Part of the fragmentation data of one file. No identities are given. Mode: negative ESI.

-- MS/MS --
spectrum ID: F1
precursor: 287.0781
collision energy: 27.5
* 69.0334/100
* 185.0089/41
* 99.0078/26
* 97.0285/17
* 287.0779/12
* 101.0599/8
* 249.0901/8
* 141.0187/7
* 96.9687/6
* 78.9579/5
* 59.0126/4
* 85.0284/3
* 55.0177/3
* 95.0130/2
* 72.9921/2
* 96.9592/2
* 71.0126/2
* 79.0180/1
* 186.0122/1
* 70.0369/1

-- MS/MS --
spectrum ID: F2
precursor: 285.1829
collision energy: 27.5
* 59.0127/100
* 225.1612/13
* 83.0492/5
* 120.9957/3
* 89.0233/3
* 119.0494/2
* 71.0128/2
* 96.9689/1
* 78.9580/1

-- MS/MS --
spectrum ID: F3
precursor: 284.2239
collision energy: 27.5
* 74.0236/100
* 284.2244/52
* 240.2336/4
* 59.0126/1
* 84.0445/1

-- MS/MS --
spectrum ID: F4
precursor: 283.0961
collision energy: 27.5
* 78.9579/100
* 96.9687/74
* 57.0334/35
* 207.0427/27
* 283.0958/14
* 208.0460/5
* 59.0127/4
* 135.0447/4
* 161.0238/2
* 265.0852/2
* 266.0888/1
* 133.0289/1
* 179.0347/1
* 119.0491/1

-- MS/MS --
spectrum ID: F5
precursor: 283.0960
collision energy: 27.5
* 78.9580/100
* 96.9687/68
* 57.0334/33
* 207.0427/29
* 283.0953/14
* 208.0452/4
* 265.0843/2
* 135.0446/2
* 59.0127/1
* 161.0244/1
* 255.0302/1
* 117.0341/1
* 119.0496/1

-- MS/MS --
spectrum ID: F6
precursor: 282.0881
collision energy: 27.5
* 78.9579/100
* 96.9686/77
* 207.0427/52
* 57.0334/12
* 265.0849/9
* 149.0004/4
* 249.0898/3
* 208.0466/2
* 282.0869/2
* 177.0317/1
* 191.0479/1
* 233.0948/1

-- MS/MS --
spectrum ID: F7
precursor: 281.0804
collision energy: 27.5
* 78.9580/100
* 96.9687/87
* 281.0803/44
* 251.0694/17
* 59.0127/14
* 207.0424/10
* 263.0697/5
* 237.1500/4
* 171.1179/2
* 71.0127/2
* 87.0079/1
* 123.0806/1
* 247.0746/1
* 57.0334/1

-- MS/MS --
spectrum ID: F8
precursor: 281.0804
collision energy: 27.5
* 78.9579/100
* 96.9687/48
* 281.0802/23
* 149.0003/11
* 59.0127/7
* 263.0694/6
* 193.0269/6
* 177.0313/3
* 163.0156/3
* 210.0296/3
* 207.0423/2
* 251.0693/2
* 150.0082/1
* 122.9846/1

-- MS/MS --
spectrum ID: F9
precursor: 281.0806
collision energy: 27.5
* 78.9579/100
* 96.9686/81
* 281.0804/51
* 251.0693/16
* 207.0428/12
* 59.0126/11
* 263.0695/5
* 247.0745/2
* 71.0127/2
* 179.0355/1

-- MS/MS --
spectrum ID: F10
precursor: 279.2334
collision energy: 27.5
* 279.2334/100
* 69.6560/2
* 261.2234/1

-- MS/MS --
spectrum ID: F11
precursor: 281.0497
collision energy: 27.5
* 149.0425/100
* 120.9958/82
* 113.0059/53
* 193.0327/39
* 59.0127/25
* 56.9792/8
* 77.0387/7
* 281.0501/5
* 71.0127/4
* 97.0287/4
* 103.0544/3
* 150.0458/3
* 147.0267/2
* 148.0347/2
* 194.0361/2
* 85.0283/2
* 96.0030/2
* 161.0448/2
* 63.0228/2
* 102.0468/2
* 115.0547/2
* 133.0114/2
* 93.0336/1
* 159.0445/1
* 109.0108/1
* 134.0191/1
* 165.0368/1
* 73.0281/1
* 87.0077/1
* 191.0557/1
* 70.9950/1
* 123.9979/1
* 101.0233/1
* 133.0652/1
* 163.9933/1

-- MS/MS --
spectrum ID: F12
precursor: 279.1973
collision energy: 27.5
* 279.1974/100
* 171.1023/7
* 111.0807/5
* 59.0126/2
* 149.0968/2
* 183.1024/2
* 127.1122/2
* 96.9592/2
* 235.2071/1
* 57.0333/1
* 109.0651/1
* 83.0491/1
* 219.0297/1
* 261.1850/1
* 71.0128/1
* 75.0073/1
* 125.0970/1
* 249.0783/1

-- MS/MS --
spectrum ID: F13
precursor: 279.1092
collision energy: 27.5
* 279.1092/100
* 59.0126/54
* 117.0549/52
* 71.0127/32
* 89.0234/30
* 101.0234/19
* 113.0235/13
* 99.0442/12
* 119.0341/12
* 149.0633/9
* 101.0420/9
* 71.0491/9
* 85.0284/6
* 96.9686/5
* 87.0076/4
* 105.0180/3
* 191.0560/3
* 72.9920/3
* 243.0623/3
* 73.0283/2
* 95.0130/2
* 131.0528/2
* 83.0127/2
* 179.0555/2
* 58.0047/2
* 159.0659/2
* 143.0340/2
* 131.0346/2
* 57.0334/1
* 118.0580/1
* 161.0445/1
* 101.0597/1
* 113.0606/1
* 149.0451/1
* 237.0805/1
* 75.0077/1

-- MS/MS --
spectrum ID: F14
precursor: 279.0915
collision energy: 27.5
* 90.9849/100
* 129.0737/71
* 147.0844/70
* 179.0016/35
* 191.0745/21
* 279.0918/21
* 87.0078/21
* 217.0905/19
* 173.0635/13
* 78.9580/12
* 96.9688/11
* 235.1010/11
* 261.0812/8
* 135.0113/7
* 72.9743/6
* 59.0126/5
* 139.0755/5
* 145.0686/4
* 205.1234/3
* 117.0008/3
* 72.0028/2
* 93.0336/2
* 89.9770/2
* 130.0769/2
* 148.0870/2
* 60.9741/2
* 133.0285/2
* 135.0439/1
* 160.9906/1
* 221.0587/1
* 124.0523/1
* 168.0786/1
* 207.0408/1
* 57.0333/1
* 73.9821/1
* 99.0804/1

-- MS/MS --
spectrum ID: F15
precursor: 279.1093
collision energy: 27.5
* 279.1091/100
* 117.0549/38
* 59.0126/35
* 89.0234/27
* 71.0127/23
* 96.9686/16
* 101.0235/15
* 99.0442/12
* 119.0342/11
* 113.0235/9
* 78.9581/8
* 71.0490/5
* 85.0283/4
* 243.0620/4
* 72.9920/3
* 179.0554/2
* 98.9728/2
* 111.0189/2
* 83.0128/2
* 87.0079/2
* 149.0639/2
* 58.0047/1
* 131.0343/1
* 143.0347/1
* 99.0077/1
* 110.0240/1
* 73.0283/1
* 95.0126/1
* 101.0601/1
* 149.0446/1
* 161.0456/1
* 57.0335/1
* 62.0272/1
* 103.0754/1
* 120.9955/1
* 159.0656/1

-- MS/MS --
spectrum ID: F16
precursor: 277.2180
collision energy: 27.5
* 277.2178/100
* 59.0126/1

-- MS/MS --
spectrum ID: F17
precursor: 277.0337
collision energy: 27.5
* 96.9687/100
* 78.9579/40

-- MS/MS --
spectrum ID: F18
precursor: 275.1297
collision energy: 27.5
* 133.0289/100
* 275.1296/95
* 260.1060/36
* 177.0190/35
* 192.0427/17
* 136.0159/14
* 147.0447/10
* 153.0552/9
* 105.0337/8
* 119.0495/8
* 59.0127/5
* 69.0334/5
* 137.0241/4
* 134.0316/4
* 121.0290/3
* 132.0210/3
* 216.1158/3
* 95.0493/2
* 151.0394/2
* 123.0444/2
* 261.1094/2
* 79.9562/1
* 116.9278/1
* 163.0399/1
* 192.9577/1
* 165.1282/1
* 173.0605/1
* 231.1393/1
* 160.0165/1
* 231.2115/1
* 178.0240/1
* 231.1757/1

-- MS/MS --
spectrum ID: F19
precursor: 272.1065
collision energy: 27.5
* 78.9579/100
* 96.9686/95
* 272.1063/61

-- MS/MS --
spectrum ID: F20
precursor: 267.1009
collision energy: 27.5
* 267.1009/100
* 78.9580/43
* 96.9687/18

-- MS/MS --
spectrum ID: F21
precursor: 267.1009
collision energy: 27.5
* 267.1007/100
* 78.9579/74
* 96.9686/37
* 135.0304/1

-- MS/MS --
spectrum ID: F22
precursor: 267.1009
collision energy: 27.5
* 267.1008/100
* 78.9579/80
* 96.9686/44

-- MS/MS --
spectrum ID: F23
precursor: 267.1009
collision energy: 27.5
* 78.9579/100
* 267.1008/84
* 96.9687/53
* 70.8696/1

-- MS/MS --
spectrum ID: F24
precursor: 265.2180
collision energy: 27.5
* 265.2178/100
* 96.9593/11
* 59.0127/8
* 71.0132/1
* 218.2220/1
* 77.9533/1
* 83.9308/1
* 128.0246/1
* 247.2073/1

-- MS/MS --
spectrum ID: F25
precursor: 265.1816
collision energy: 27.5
* 59.0127/100
* 265.1815/79
* 71.0127/1
* 161.0450/1
* 96.9593/1
* 101.0237/1

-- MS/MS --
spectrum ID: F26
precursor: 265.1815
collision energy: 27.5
* 59.0126/100
* 265.1812/72
* 96.9592/7
* 71.0126/1

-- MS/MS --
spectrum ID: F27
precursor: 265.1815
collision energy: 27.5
* 265.1814/100
* 143.0708/75
* 247.1706/68
* 59.0126/48
* 121.1015/45
* 97.0649/11
* 99.0441/10
* 203.1797/10
* 78.9578/8
* 71.0127/7
* 248.1741/6
* 221.1908/5
* 57.0332/5
* 85.0286/4
* 125.0597/4
* 95.0494/3
* 157.0863/3
* 99.0803/3
* 101.0233/3
* 165.0917/3
* 221.1537/3
* 96.9589/2
* 163.0390/2
* 134.0466/2
* 149.1324/2
* 183.8252/2
* 113.0957/2
* 229.9597/2
* 93.0342/2

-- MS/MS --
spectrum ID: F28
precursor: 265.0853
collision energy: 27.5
* 96.9686/100
* 78.9580/42
* 265.0854/24
* 233.0586/4
* 247.0745/1

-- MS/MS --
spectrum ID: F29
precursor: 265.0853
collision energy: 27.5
* 78.9579/100
* 96.9686/68
* 265.0854/62
* 59.0126/13
* 247.0746/10
* 207.0430/6
* 57.0333/2
* 113.0236/1

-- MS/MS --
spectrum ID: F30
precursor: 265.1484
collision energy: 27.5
* 96.9591/100
* 265.1483/84
* 59.0127/6
* 79.9561/2

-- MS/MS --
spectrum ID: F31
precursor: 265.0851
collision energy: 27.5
* 78.9579/100
* 96.9687/89
* 265.0852/79
* 247.0746/2
* 207.0425/2

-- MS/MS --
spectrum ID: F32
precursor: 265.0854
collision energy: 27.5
* 78.9580/100
* 96.9687/83
* 265.0853/71
* 59.0127/11
* 247.0748/8
* 207.0427/7
* 82.0287/2
* 235.0746/2

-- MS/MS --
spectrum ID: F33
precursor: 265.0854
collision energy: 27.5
* 78.9580/100
* 96.9687/69
* 265.0865/14
* 59.0127/5
* 247.0746/4
* 149.0004/3
* 221.0824/2
* 145.0289/2
* 73.0283/1
* 119.0494/1

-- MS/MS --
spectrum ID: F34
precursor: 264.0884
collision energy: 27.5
* 222.0773/100
* 176.0713/63
* 160.0764/33
* 59.0127/32
* 130.0656/31
* 78.9580/22
* 194.0820/18
* 96.9687/18
* 264.0885/11
* 142.0654/10
* 131.0371/7
* 236.0933/7
* 223.0805/6
* 132.0811/5
* 116.0499/4
* 204.0665/3
* 128.0499/3
* 247.0747/2
* 71.0128/2
* 158.0605/2
* 177.0754/2
* 161.0791/2
* 144.0447/2
* 145.0288/2
* 237.0921/2
* 193.0272/1
* 172.0399/1
* 84.0078/1
* 108.8814/1
* 113.0859/1
* 132.0434/1

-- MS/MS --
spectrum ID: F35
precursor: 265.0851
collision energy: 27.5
* 78.9579/100
* 265.0851/87
* 96.9686/82
* 247.0747/2

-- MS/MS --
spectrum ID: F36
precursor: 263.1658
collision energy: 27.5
* 263.1657/100
* 97.0649/22
* 121.1016/18
* 59.0127/17
* 157.0864/9
* 95.0493/6
* 147.0809/6
* 165.1277/4
* 219.1759/4
* 169.0863/3
* 245.1545/3
* 113.0963/2
* 57.0333/2
* 139.0758/2
* 201.1648/2
* 83.0491/1
* 69.0334/1
* 183.1025/1
* 181.0869/1
* 195.1028/1
* 73.0284/1
* 122.1044/1
* 191.1440/1
* 71.0127/1
* 93.0699/1
* 109.0651/1
* 93.0336/1
* 98.0684/1
* 163.1130/1
* 67.0177/1
* 176.0221/1
* 125.0589/1
* 141.0551/1
* 216.9999/1

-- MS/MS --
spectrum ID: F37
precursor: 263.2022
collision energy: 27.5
* 263.2021/100
* 59.0126/6
* 101.0598/1
* 71.0124/1
* 83.0494/1
* 219.2114/1

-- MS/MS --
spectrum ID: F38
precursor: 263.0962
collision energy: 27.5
* 133.0685/100
* 59.0126/19
* 221.0853/17
* 203.0745/7
* 96.9591/5
* 263.0959/5
* 87.0077/4
* 58.9949/3
* 134.0720/2
* 183.1023/2
* 87.0262/2
* 131.0529/2
* 101.0597/1
* 135.0445/1

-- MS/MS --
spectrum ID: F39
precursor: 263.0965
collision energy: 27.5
* 133.0686/100
* 221.0854/15
* 59.0127/14
* 203.0745/6
* 96.9592/6
* 87.0078/4
* 58.9949/4
* 263.0963/4
* 134.0722/3
* 183.1022/3
* 87.0262/2
* 131.0528/2
* 135.0447/2
* 161.0241/2
* 133.0290/1
* 179.0346/1

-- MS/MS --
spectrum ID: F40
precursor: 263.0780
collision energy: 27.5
* 59.0127/100
* 96.9592/21
* 60.0160/2
* 133.0686/2
* 176.0298/1

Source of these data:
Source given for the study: Solidago canadensis
Instrument: Q Exactive
Project: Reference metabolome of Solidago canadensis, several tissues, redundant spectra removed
